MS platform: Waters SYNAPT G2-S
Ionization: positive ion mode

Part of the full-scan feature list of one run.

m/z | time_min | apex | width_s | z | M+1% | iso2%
159.970 | 10.44 | 1.6e2 | 2 | - | - | -
199.179 | 10.44 | 2.2e2 | 1 | - | - | -
175.625 | 10.44 | 1.7e2 | 2 | - | - | -
325.211 | 10.44 | 1.4e2 | 2 | - | - | -
331.212 | 10.45 | 2.3e2 | 1 | - | - | -
124.024 | 10.46 | 1.4e2 | 4 | - | - | -
171.149 | 10.47 | 3.0e2 | 2 | - | - | -
150.112 | 10.47 | 1.7e2 | 2 | - | - | -
492.281 | 10.47 | 2.5e2 | 2 | - | - | -
59.060 | 10.48 | 1.8e2 | 2 | - | - | -
149.023 | 10.48 | 1.4e2 | 5 | - | - | -
513.308 | 10.49 | 1.4e2 | 4 | - | - | -
125.107 | 10.50 | 2.1e2 | 4 | - | - | -
155.974 | 10.50 | 2.9e2 | 3 | - | - | -
448.254 | 10.54 | 2.5e2 | 3 | - | - | -
194.116 | 10.55 | 1.9e2 | 1 | - | - | -
301.282 | 10.55 | 1.8e2 | 3 | - | - | -
229.050 | 10.55 | 1.7e2 | 3 | - | - | -
175.624 | 10.56 | 1.3e2 | 1 | - | - | -
157.975 | 10.56 | 2.7e2 | 2 | - | - | -
147.011 | 10.56 | 1.4e2 | 1 | - | - | -
256.964 | 10.57 | 2.3e2 | 2 | - | - | -
448.252 | 10.57 | 2.1e2 | 3 | - | - | -
463.244 | 10.57 | 1.5e2 | 1 | - | - | -
301.286 | 10.57 | 1.7e2 | 2 | - | - | -
171.149 | 10.58 | 2.6e2 | 3 | - | - | -
199.180 | 10.58 | 2.1e2 | 1 | - | - | -
129.103 | 10.59 | 2.1e2 | 2 | - | - | -
187.127 | 10.59 | 1.4e2 | 1 | - | - | -
124.025 | 10.59 | 1.6e2 | 3 | - | - | -
171.113 | 10.59 | 1.8e2 | 2 | - | - | -
476.307 | 10.59 | 1.5e2 | 1 | - | - | -
301.284 | 10.60 | 2.2e2 | 2 | - | - | -
325.212 | 10.60 | 1.8e2 | 5 | - | - | -
279.094 | 10.60 | 2.5e2 | 2 | - | - | -
448.256 | 10.62 | 2.2e2 | 4 | - | - | -
446.265 | 10.62 | 2.9e2 | 2 | - | - | -
415.210 | 10.63 | 1.5e2 | 4 | - | - | -
230.246 | 10.63 | 1.5e2 | 4 | - | - | -
194.118 | 10.64 | 1.6e2 | 3 | - | - | -
473.263 | 10.64 | 2.0e2 | 2 | - | - | -
447.268 | 10.64 | 1.5e2 | 4 | - | - | -
301.285 | 10.64 | 1.4e2 | 2 | - | - | -
492.281 | 10.64 | 2.0e2 | 5 | - | - | -
477.263 | 10.64 | 1.7e2 | 2 | - | - | -
150.112 | 10.65 | 2.6e2 | 2 | - | - | -
159.970 | 10.65 | 1.4e2 | 2 | - | - | -
279.094 | 10.66 | 2.1e2 | 3 | - | - | -
513.307 | 10.66 | 1.5e2 | 2 | - | - | -
98.962 | 10.67 | 1.6e2 | 1 | - | - | -
361.180 | 10.67 | 1.8e2 | 1 | - | - | -
124.024 | 10.67 | 1.5e2 | 4 | - | - | -
473.269 | 10.68 | 2.5e2 | 2 | - | - | -
199.180 | 10.68 | 1.8e2 | 2 | - | - | -
240.234 | 10.68 | 1.7e2 | 1 | - | - | -
342.720 | 10.69 | 1.8e2 | 5 | - | - | -
448.251 | 10.69 | 1.6e2 | 2 | - | - | -
147.011 | 10.69 | 1.5e2 | 3 | - | - | -
195.123 | 10.70 | 1.5e2 | 1 | - | - | -
159.969 | 10.71 | 1.3e2 | 4 | - | - | -
59.061 | 10.71 | 2.0e2 | 3 | - | - | -
463.243 | 10.71 | 1.3e2 | 1 | - | - | -
153.140 | 10.72 | 1.8e2 | 1 | - | - | -
473.264 | 10.72 | 2.8e2 | 3 | - | - | -
279.090 | 10.73 | 1.8e2 | 2 | - | - | -
125.109 | 10.76 | 1.8e2 | 3 | - | - | -
279.094 | 10.76 | 2.6e2 | 3 | - | - | -
171.149 | 10.77 | 2.2e2 | 5 | - | - | -
205.161 | 10.77 | 1.4e2 | 2 | - | - | -
473.261 | 10.77 | 2.6e2 | 2 | - | - | -
477.259 | 10.77 | 1.4e2 | 1 | - | - | -
240.231 | 10.77 | 1.4e2 | 3 | - | - | -
279.090 | 10.78 | 1.6e2 | 2 | - | - | -
171.113 | 10.79 | 1.8e2 | 7 | - | - | -
199.180 | 10.80 | 1.9e2 | 2 | - | - | -
338.967 | 10.80 | 1.4e2 | 2 | - | - | -
129.102 | 10.81 | 2.0e2 | 5 | - | - | -
256.964 | 10.82 | 2.1e2 | 5 | - | - | -
153.138 | 10.84 | 2.1e2 | 1 | - | - | -
229.051 | 10.84 | 1.6e2 | 2 | - | - | -
149.023 | 10.84 | 1.5e2 | 6 | - | - | -
477.260 | 10.84 | 1.4e2 | 5 | - | - | -
192.160 | 10.85 | 1.7e2 | 3 | - | - | -
139.123 | 10.85 | 2.7e2 | 1 | - | - | -
365.206 | 10.85 | 1.4e2 | 2 | - | - | -
331.213 | 10.86 | 2.5e2 | 2 | - | - | -
194.115 | 10.86 | 2.3e2 | 1 | - | - | -
230.247 | 10.87 | 1.4e2 | 2 | - | - | -
240.233 | 10.87 | 1.9e2 | 1 | - | - | -
159.969 | 10.87 | 1.3e2 | 4 | - | - | -
150.112 | 10.88 | 2.1e2 | 2 | - | - | -
129.103 | 10.88 | 1.9e2 | 2 | - | - | -
301.283 | 10.88 | 1.9e2 | 2 | - | - | -
291.134 | 10.89 | 2.7e2 | 1 | - | - | -
473.263 | 10.89 | 2.0e2 | 5 | - | - | -
205.162 | 10.89 | 2.5e2 | 2 | - | - | -
291.138 | 10.89 | 2.1e2 | 2 | - | - | -
325.211 | 10.90 | 2.1e2 | 2 | - | - | -
155.974 | 10.90 | 2.8e2 | 3 | - | - | -
331.212 | 10.91 | 1.8e2 | 2 | - | - | -
